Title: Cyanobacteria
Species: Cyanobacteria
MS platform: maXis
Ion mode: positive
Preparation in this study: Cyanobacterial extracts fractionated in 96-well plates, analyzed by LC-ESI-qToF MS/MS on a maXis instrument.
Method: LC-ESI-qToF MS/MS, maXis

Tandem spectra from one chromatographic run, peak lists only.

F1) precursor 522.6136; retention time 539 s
DOMINANT [over 40%]	158.965; 211.095; 301.188; 151.110; 226.843; 283.071; 484.334; 234.948; 174.133; 121.098; 289.221; 489.406; 491.314; 498.513; 518.822; 176.150; 275.207; 270.311; 312.258; 327.225; 245.138; 456.831

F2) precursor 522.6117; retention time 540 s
DOMINANT [over 40%]	405.272; 520.594; 95.087; 97.100; 505.769; 211.203; 172.075; 149.113; 320.866; 387.004; 133.080; 213.209; 458.407; 519.231; 389.856; 275.206; 276.210; 458.164; 506.463; 367.363; 111.042; 485.434

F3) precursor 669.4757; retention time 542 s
DOMINANT [over 40%]	667.394; 655.525; 255.213; 511.478; 163.043; 337.284; 207.096; 367.123; 619.425; 190.167; 279.083; 320.221; 667.469; 144.085; 491.371; 511.442; 604.263; 177.110; 542.370; 620.401; 311.295; 521.314

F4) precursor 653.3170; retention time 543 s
DOMINANT [over 40%]	565.244; 566.246
INTERMEDIATE [10 to 40%]	615.424; 503.243; 567.250; 651.316; 591.297; 522.252; 521.254; 589.275; 651.252
MINOR [up to 10%]	492.213; 537.262; 651.409; 494.268; 607.252; 561.216; 565.305; 616.414; 634.295; 590.286; 592.825

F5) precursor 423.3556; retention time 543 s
DOMINANT [over 40%]	402.192; 374.716; 220.935; 296.225; 235.127; 290.186; 239.151; 408.362; 420.276; 288.915; 421.228; 321.150

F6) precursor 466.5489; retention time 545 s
DOMINANT [over 40%]	142.988; 332.937; 380.148; 159.123; 379.124; 405.219; 243.284; 248.085; 401.940; 193.937; 416.961; 435.656; 446.374; 463.280; 133.059; 349.159; 464.295

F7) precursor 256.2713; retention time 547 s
DOMINANT [over 40%]	103.032; 187.868; 231.879; 239.148; 239.253; 239.949; 223.127; 237.161; 238.254

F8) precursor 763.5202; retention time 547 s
DOMINANT [over 40%]	469.272; 535.284; 360.291; 425.202; 335.263; 523.757; 628.946; 123.117; 245.147; 185.039; 231.125; 424.886; 430.925; 243.083; 628.192; 211.200; 443.752; 761.482; 448.275; 522.482; 556.382; 523.397

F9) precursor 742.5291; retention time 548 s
DOMINANT [over 40%]	285.241; 563.446; 725.492; 559.426; 173.141; 439.332; 283.285
INTERMEDIATE [10 to 40%]	127.043; 275.207; 531.230; 723.489; 323.212; 226.957; 109.098; 230.137; 494.260; 467.239; 334.260; 470.324; 229.138; 451.149; 219.137

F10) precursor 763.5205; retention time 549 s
DOMINANT [over 40%]	469.274; 535.295; 761.530
INTERMEDIATE [10 to 40%]	203.180; 227.960; 569.396; 306.932; 128.068; 352.805; 641.093; 653.401; 761.508; 160.109; 325.287; 216.919; 375.248; 381.305; 694.423; 692.835; 485.236; 313.226; 317.202

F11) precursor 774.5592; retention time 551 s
DOMINANT [over 40%]	469.276; 771.490; 772.492; 693.420; 653.384; 733.448; 285.238
INTERMEDIATE [10 to 40%]	774.552; 651.401; 541.298; 371.203; 733.628; 762.482; 684.400; 447.292; 202.058; 561.456; 641.108; 183.133; 294.949; 597.350; 692.444

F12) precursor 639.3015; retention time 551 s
DOMINANT [over 40%]	637.300; 552.268
INTERMEDIATE [10 to 40%]	535.269; 451.214; 579.264; 503.247; 580.260; 422.243; 553.270; 465.232; 421.235; 550.252; 508.279; 561.239; 549.246; 559.232; 507.276; 466.235; 407.223; 452.216; 492.219; 531.234

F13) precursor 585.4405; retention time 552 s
DOMINANT [over 40%]	554.387; 555.401; 553.390; 524.390; 583.353; 523.383; 252.224; 461.766; 455.272; 365.124; 339.308; 241.162; 525.362; 525.238; 195.033; 525.284; 387.290; 153.076; 292.132; 337.832; 165.088; 582.365

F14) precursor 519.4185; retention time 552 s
DOMINANT [over 40%]	517.365; 162.909; 504.324; 245.110; 441.964; 211.197; 232.125; 142.938; 439.328; 368.165; 516.341; 293.218; 477.308; 133.085; 270.312; 381.298; 291.191; 275.203; 486.302; 111.110; 285.238; 426.915

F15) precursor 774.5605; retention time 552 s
DOMINANT [over 40%]	653.382; 733.442; 771.488; 693.418; 285.242
INTERMEDIATE [10 to 40%]	469.277; 761.469; 561.450; 315.111; 597.357; 559.442; 734.468; 226.950; 470.287; 541.297; 694.420; 562.460; 652.411; 772.490; 551.280; 275.205; 286.240

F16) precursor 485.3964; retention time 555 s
DOMINANT [over 40%]	482.258; 361.202; 482.553; 158.061; 448.461; 407.402; 447.445; 268.187; 275.108; 483.255; 187.152; 282.311; 339.114; 255.287; 482.330; 354.179; 416.255; 438.374; 442.303; 460.023; 483.305

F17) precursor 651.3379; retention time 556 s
DOMINANT [over 40%]	549.248; 531.237; 605.274; 559.235; 550.254
INTERMEDIATE [10 to 40%]	515.246; 560.237; 521.257; 532.238; 485.234; 516.251; 551.256; 522.257; 606.278; 503.244; 486.213; 486.225
MINOR [up to 10%]	461.230; 504.238; 457.237; 513.228; 476.224

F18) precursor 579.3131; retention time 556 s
DOMINANT [over 40%]	533.254; 461.234
INTERMEDIATE [10 to 40%]	449.228; 534.253; 550.253; 535.257; 447.215; 460.225; 522.264; 551.250; 463.208; 491.241; 434.247
MINOR [up to 10%]	523.262; 462.241; 477.226; 436.222; 450.243; 507.236; 179.102; 577.446; 331.255

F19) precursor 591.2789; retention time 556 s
DOMINANT [over 40%]	559.234; 531.237; 516.249
INTERMEDIATE [10 to 40%]	589.391; 487.229; 589.459; 513.223; 515.237; 489.221; 460.228; 505.253; 525.284; 457.233; 449.230; 485.231; 475.240; 476.213; 162.944; 521.323; 459.216; 486.206; 559.300

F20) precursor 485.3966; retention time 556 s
DOMINANT [over 40%]	230.035; 483.445; 482.268; 271.145; 483.280; 467.295; 447.416; 201.103; 482.536; 128.948; 163.906; 232.122; 473.316; 483.381; 477.112; 483.343; 215.012; 483.217

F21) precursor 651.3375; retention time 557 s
DOMINANT [over 40%]	531.238; 549.248; 559.232; 605.274; 550.249
INTERMEDIATE [10 to 40%]	606.274; 515.241; 532.241; 560.237; 485.231; 521.259; 503.247; 460.224; 533.249; 476.218; 585.409; 551.262; 516.246; 486.240; 649.435; 486.206
MINOR [up to 10%]	649.504

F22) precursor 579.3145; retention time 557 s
DOMINANT [over 40%]	533.251; 534.256; 460.223
INTERMEDIATE [10 to 40%]	523.261; 461.232; 551.288; 447.211; 462.236; 449.230; 550.258; 552.309; 522.259; 535.261; 435.221; 521.216; 446.209; 491.241; 477.226; 433.238; 463.204; 475.219; 534.300

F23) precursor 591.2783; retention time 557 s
DOMINANT [over 40%]	531.241; 459.224; 486.204; 532.243; 485.233; 475.205; 589.313; 515.242; 531.042; 559.227; 516.243; 560.232
INTERMEDIATE [10 to 40%]	487.203; 475.266; 526.859; 557.331; 289.218; 460.220; 476.210; 408.298; 282.234; 142.938

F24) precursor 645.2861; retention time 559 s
DOMINANT [over 40%]	643.521; 585.240; 643.486; 586.251; 406.382; 173.078; 226.945; 540.203; 641.382; 271.151; 538.231; 388.254; 437.228; 200.126; 643.416; 380.808; 437.332; 547.261; 563.210; 304.968; 564.212; 588.443

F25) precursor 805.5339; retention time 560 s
DOMINANT [over 40%]	803.478; 226.952; 760.482; 98.042; 500.256; 469.274; 383.220; 395.729; 313.270; 719.420; 137.058; 653.040; 667.512; 201.035; 326.908; 347.273
INTERMEDIATE [10 to 40%]	158.968; 499.406; 512.288; 725.839; 373.188; 581.335

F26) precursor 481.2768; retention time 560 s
DOMINANT [over 40%]	479.264; 413.275; 419.994
INTERMEDIATE [10 to 40%]	172.990; 451.187; 460.100; 410.892; 367.169; 442.299; 474.299; 256.280

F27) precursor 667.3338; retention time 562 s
DOMINANT [over 40%]	565.242
INTERMEDIATE [10 to 40%]	566.249; 665.338; 521.262; 503.243; 547.238; 465.219; 567.242; 589.281; 480.251; 385.334; 522.258; 589.965
MINOR [up to 10%]	575.233; 642.873; 610.148; 380.171; 497.247; 477.259; 494.264; 493.265; 576.226

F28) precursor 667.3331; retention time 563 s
DOMINANT [over 40%]	565.244; 566.246
INTERMEDIATE [10 to 40%]	567.248; 503.244; 521.255; 665.339; 492.213
MINOR [up to 10%]	522.269; 665.485; 621.269; 663.426; 601.282; 269.113; 385.227; 452.217; 505.253; 561.286; 562.297; 563.319; 547.231; 523.254; 592.341

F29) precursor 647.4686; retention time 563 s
DOMINANT [over 40%]	549.248; 559.229; 605.272; 531.238; 521.256; 477.225; 532.246
INTERMEDIATE [10 to 40%]	476.224; 644.492; 303.129; 645.529; 515.237; 534.303; 452.210; 324.010; 500.229; 551.268; 472.238; 550.249; 606.270; 610.427; 559.339

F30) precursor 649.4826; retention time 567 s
DOMINANT [over 40%]	647.448; 559.350; 605.272; 226.950
INTERMEDIATE [10 to 40%]	265.249; 306.876; 583.416; 606.285; 398.910; 470.307; 506.556; 371.176; 229.142; 259.947; 532.226; 577.449; 630.764; 646.404; 551.394; 585.424; 158.962; 515.261

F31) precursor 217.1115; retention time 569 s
DOMINANT [over 40%]	215.121; 158.960; 133.908; 215.090; 215.245
INTERMEDIATE [10 to 40%]	115.963

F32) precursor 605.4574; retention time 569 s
DOMINANT [over 40%]	603.402; 177.898; 157.099; 365.238; 489.331; 269.126; 463.256; 184.891; 226.954; 533.237; 362.938; 158.960; 319.231; 199.109; 259.117; 187.056; 357.170; 363.176; 403.235; 504.284; 549.238; 591.373

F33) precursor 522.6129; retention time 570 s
DOMINANT [over 40%]	520.588; 520.327; 230.143; 460.727; 163.046; 485.354; 133.085; 174.950; 334.286; 270.296; 270.326; 485.806; 321.864; 480.347; 503.792; 492.572; 518.342; 293.205; 483.344; 337.101; 519.294; 347.254

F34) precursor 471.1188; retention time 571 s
DOMINANT [over 40%]	172.113; 469.293; 468.540
INTERMEDIATE [10 to 40%]	200.951; 265.960; 270.028; 116.049; 321.233; 181.119; 337.130; 452.363; 468.380; 266.966; 353.793; 469.363; 287.032; 454.437; 395.160; 128.140; 288.031; 468.797; 140.116

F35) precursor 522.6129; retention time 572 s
DOMINANT [over 40%]	520.590; 371.172; 190.903; 270.311; 511.860; 389.655; 520.339; 189.164; 240.239; 157.963; 226.953; 384.018; 322.865; 520.224; 161.060; 176.039; 485.306; 519.824; 339.971; 455.301; 456.856; 485.398

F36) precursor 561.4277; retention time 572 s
DOMINANT [over 40%]	449.291; 559.384; 288.922; 236.215; 337.157; 530.235; 173.073; 226.957; 110.036; 261.138; 145.183; 350.201; 355.037; 291.191; 167.009; 503.376; 544.430; 441.470; 483.278; 411.041; 422.342; 424.900

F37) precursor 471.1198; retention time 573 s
DOMINANT [over 40%]	172.115; 469.293; 116.052; 286.040; 265.961
INTERMEDIATE [10 to 40%]	436.467; 270.023; 468.542; 453.244; 146.067; 449.278; 451.329; 296.033; 402.795; 352.286; 467.538; 128.150; 436.434; 386.370; 443.241; 463.238; 200.954

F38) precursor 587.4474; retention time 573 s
DOMINANT [over 40%]	226.947; 163.158; 203.140; 549.494; 360.223; 187.152; 343.260; 439.190; 447.256; 585.314; 95.056; 96.046; 321.097; 541.346; 264.274; 312.258; 585.410; 296.228; 359.216; 568.380; 573.473; 585.550

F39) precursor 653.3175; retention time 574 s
DOMINANT [over 40%]	566.287; 549.284; 465.228; 422.246; 503.240; 635.284; 565.281; 522.294; 423.246; 451.214; 521.290; 492.215; 550.290; 593.272
INTERMEDIATE [10 to 40%]	552.264; 421.237; 553.288; 575.262; 567.294; 504.247; 594.283; 651.427

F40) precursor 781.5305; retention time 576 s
DOMINANT [over 40%]	469.275; 693.416; 541.295
INTERMEDIATE [10 to 40%]	694.420; 510.854; 555.303; 313.268; 373.109; 184.993; 597.357; 681.412; 282.279; 113.022; 371.164; 449.329; 415.164; 638.381; 192.076; 621.382; 611.352; 183.060; 182.076

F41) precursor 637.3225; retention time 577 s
DOMINANT [over 40%]	559.268; 545.252; 619.289; 560.277
INTERMEDIATE [10 to 40%]	546.255; 620.293; 503.245; 587.267; 226.951; 460.226; 573.247; 485.225; 476.218; 634.473; 561.273; 588.262; 549.287; 504.245; 499.208; 565.276; 158.967; 621.296

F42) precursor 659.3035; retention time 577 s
DOMINANT [over 40%]	600.264; 599.265; 537.221; 587.256; 448.317; 265.982; 657.369; 526.196; 515.414
INTERMEDIATE [10 to 40%]	377.108; 178.990; 643.488; 298.136; 641.460; 133.078; 338.256; 482.430; 228.203; 305.166; 563.272; 657.435; 185.129

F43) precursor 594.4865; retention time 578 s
DOMINANT [over 40%]	388.848; 252.876; 269.956; 183.139; 455.276; 525.286; 439.145; 575.271; 206.095; 587.898; 158.970; 244.976; 462.232; 359.185; 526.279; 227.134; 268.122; 354.272; 524.814; 459.895; 578.899
INTERMEDIATE [10 to 40%]	197.107

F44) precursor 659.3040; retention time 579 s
DOMINANT [over 40%]	627.257; 613.252; 586.248; 537.220; 585.241; 641.277; 642.286; 657.445; 561.284; 583.263; 601.280; 521.191; 612.231; 619.296; 657.365
INTERMEDIATE [10 to 40%]	630.262; 576.919; 587.264; 522.193; 636.787; 513.239; 609.250

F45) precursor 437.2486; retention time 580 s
DOMINANT [over 40%]	252.878; 122.033; 423.362; 253.870; 286.072; 335.186; 435.458; 370.180; 205.199; 385.264; 417.339; 331.096; 205.105; 282.077; 421.358; 434.294; 421.387; 250.221; 435.220; 435.279

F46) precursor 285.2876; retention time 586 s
DOMINANT [over 40%]	262.072; 103.077; 138.137; 265.251; 125.098; 159.138; 187.169; 97.069; 247.183; 122.934; 283.112; 201.191; 249.265; 121.103; 282.278; 197.171; 252.910; 139.107; 97.104; 111.080; 117.093; 111.116

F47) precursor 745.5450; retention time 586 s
DOMINANT [over 40%]	743.512; 202.095; 441.295; 742.382; 345.236; 191.173; 263.117; 476.269; 575.453; 681.437
INTERMEDIATE [10 to 40%]	130.040; 509.261; 561.455; 608.414; 133.083; 314.125; 247.211; 363.282; 382.254; 532.557; 237.125; 517.391

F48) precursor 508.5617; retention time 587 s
DOMINANT [over 40%]	256.265; 351.301; 499.842; 224.201; 388.242; 441.290; 492.545; 191.129; 210.114; 109.105; 381.185; 399.212; 226.951; 506.335; 135.108; 254.130; 254.279; 456.363; 257.269; 450.752; 227.053; 287.141

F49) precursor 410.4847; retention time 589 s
DOMINANT [over 40%]	217.068; 172.953; 186.225; 212.237; 214.252; 135.002; 407.269; 377.371; 283.185; 143.014; 191.140; 215.138; 352.278; 394.407; 408.346; 408.185

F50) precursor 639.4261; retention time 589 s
DOMINANT [over 40%]	637.291; 635.437; 569.309; 599.418; 319.915; 598.806; 207.179; 471.240; 579.240; 315.300; 358.285
INTERMEDIATE [10 to 40%]	505.250; 233.154; 541.217; 161.141; 542.440; 620.446; 287.150; 603.564; 299.306; 502.239; 610.291

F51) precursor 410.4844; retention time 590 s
DOMINANT [over 40%]	394.400; 395.408; 242.289; 377.375
INTERMEDIATE [10 to 40%]	378.393; 359.374; 408.318; 158.186; 209.034; 177.116; 243.294; 371.211; 384.214; 97.063; 144.927; 341.229

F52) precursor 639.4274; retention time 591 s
DOMINANT [over 40%]	637.301; 599.434; 637.520; 282.251; 584.218; 301.208; 636.404; 629.361; 174.903; 310.313; 257.134; 331.168; 354.134; 526.969; 396.165; 569.317
INTERMEDIATE [10 to 40%]	553.288; 366.228; 556.289; 636.511; 636.453; 288.944

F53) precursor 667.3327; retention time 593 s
DOMINANT [over 40%]	549.287; 566.284; 550.293; 567.296; 465.225; 565.272; 451.208
INTERMEDIATE [10 to 40%]	521.286; 593.272; 649.301; 600.435; 552.260; 492.235; 226.952; 599.424; 504.240; 522.288; 503.239; 479.237; 492.201; 423.237; 476.225

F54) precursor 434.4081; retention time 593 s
DOMINANT [over 40%]	252.878; 184.888; 320.868; 89.868; 227.963; 375.201; 265.962; 396.267; 228.967; 305.278; 381.212; 157.016; 375.275
INTERMEDIATE [10 to 40%]	301.206; 374.261; 414.368; 204.083; 418.377; 226.954; 415.261

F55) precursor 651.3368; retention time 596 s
DOMINANT [over 40%]	559.270; 560.274; 549.271; 503.243; 587.266; 634.314
INTERMEDIATE [10 to 40%]	226.949; 649.449; 633.301; 579.295; 648.416; 504.205; 565.229; 407.220; 212.112; 499.210; 649.534; 605.272; 474.225; 167.107; 258.121; 122.057

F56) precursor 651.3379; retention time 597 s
DOMINANT [over 40%]	559.269; 560.273
INTERMEDIATE [10 to 40%]	633.306; 587.260; 588.272; 503.241; 634.308; 473.237; 561.277; 514.240; 460.214; 474.230; 589.268
MINOR [up to 10%]	579.300; 459.217; 549.281; 578.296; 422.245; 577.274; 550.295; 475.220; 477.218

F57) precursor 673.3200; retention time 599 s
DOMINANT [over 40%]	600.265; 538.233; 599.264; 671.267; 628.261; 537.227; 670.416; 627.254; 655.296; 601.275; 583.270
INTERMEDIATE [10 to 40%]	670.584; 671.379; 498.197; 609.237; 581.221; 522.223; 526.202; 191.038; 488.266; 556.248; 159.960

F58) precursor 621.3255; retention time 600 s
DOMINANT [over 40%]	561.281; 461.236; 547.260; 593.272; 549.279; 619.458; 619.374
INTERMEDIATE [10 to 40%]	447.211; 518.151; 554.450; 603.504; 142.941; 562.285; 589.279; 579.292; 162.906; 476.251; 241.079; 488.288; 552.461; 584.876; 555.513

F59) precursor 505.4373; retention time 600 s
DOMINANT [over 40%]	284.296; 437.235; 438.242; 320.869; 485.341; 233.994; 152.120; 306.890; 486.429; 210.995; 245.191; 133.082; 371.153; 215.091; 256.263; 199.168; 501.271; 299.202; 496.830; 340.089; 402.488; 288.920

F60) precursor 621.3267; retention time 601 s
DOMINANT [over 40%]	561.285; 562.288
INTERMEDIATE [10 to 40%]	460.224; 619.446; 593.272; 461.231; 563.284; 533.254; 459.214; 226.950; 575.267
MINOR [up to 10%]	564.312; 433.239; 505.224; 515.244; 618.496; 487.239; 619.366; 534.255; 475.321; 506.215; 594.285

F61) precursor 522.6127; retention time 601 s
DOMINANT [over 40%]	252.876; 177.116; 313.162; 336.696; 315.714; 271.327; 508.391; 311.285; 486.259; 309.244; 493.376; 503.301; 270.310; 299.199; 467.416; 507.493; 519.321; 315.099; 321.872; 202.794; 388.841; 520.582

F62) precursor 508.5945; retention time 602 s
DOMINANT [over 40%]	256.265; 257.264; 284.296; 374.901; 365.310; 212.092; 231.214; 242.286
INTERMEDIATE [10 to 40%]	464.263; 505.309; 289.810; 382.188; 337.061; 451.792; 471.106; 506.556; 210.114; 167.107; 437.235; 285.295; 318.794; 454.419

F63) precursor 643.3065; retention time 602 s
DOMINANT [over 40%]	641.250; 639.406; 640.409
INTERMEDIATE [10 to 40%]	567.221; 570.229; 641.058; 620.094; 569.225; 641.459; 525.200; 640.469; 341.180; 568.230; 636.998; 641.512; 369.855; 412.212; 445.242; 151.145; 370.264; 272.135; 640.923
